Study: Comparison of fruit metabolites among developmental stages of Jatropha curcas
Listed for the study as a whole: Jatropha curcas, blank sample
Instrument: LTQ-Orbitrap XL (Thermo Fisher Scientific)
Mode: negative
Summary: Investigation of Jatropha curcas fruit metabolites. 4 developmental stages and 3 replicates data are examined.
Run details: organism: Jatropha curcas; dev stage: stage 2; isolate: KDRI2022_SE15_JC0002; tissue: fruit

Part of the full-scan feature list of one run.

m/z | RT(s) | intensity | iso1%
629.131 | 1829 | 9.0e5 | 70
273.076 | 1829 | 1.2e5 | -
570.067 | 1831 | 7.4e5 | -
620.125 | 1831 | 4.1e5 | 49
569.073 | 1831 | 3.0e5 | -
1321.646 | 1831 | 1.8e5 | -
572.064 | 1831 | 1.5e5 | -
152.996 | 1833 | 4.8e5 | -
623.269 | 1835 | 1.7e5 | 41
636.139 | 1836 | 1.9e5 | 75
709.149 | 1838 | 2.4e5 | -
645.144 | 1838 | 1.8e5 | 54
576.293 | 1841 | 1.5e5 | -
1366.645 | 1843 | 4.0e5 | 81
1281.512 | 1843 | 3.2e5 | 65
968.380 | 1843 | 3.1e5 | 42
1152.372 | 1843 | 2.6e5 | 60
237.076 | 1845 | 4.9e5 | 12
152.996 | 1847 | 6.8e5 | -
591.246 | 1847 | 5.4e5 | 28
435.241 | 1848 | 2.6e5 | -
609.266 | 1848 | 1.7e5 | -
479.240 | 1850 | 2.4e5 | -
423.001 | 1850 | 2.2e5 | 21
709.651 | 1850 | 2.0e5 | -
737.358 | 1850 | 1.1e5 | -
782.343 | 1852 | 6.9e5 | 42
463.209 | 1852 | 2.8e5 | -
653.203 | 1854 | 3.0e5 | -
389.172 | 1854 | 1.2e5 | -
534.246 | 1854 | 1.2e5 | -
867.477 | 1855 | 3.4e5 | -
655.200 | 1855 | 1.9e5 | -
913.469 | 1859 | 2.2e5 | 71
515.204 | 1859 | 1.2e5 | -
542.223 | 1859 | 1.1e5 | -
490.256 | 1860 | 2.6e5 | 23
613.298 | 1862 | 2.0e5 | -
631.238 | 1862 | 1.5e5 | 33
465.224 | 1864 | 1.2e5 | -
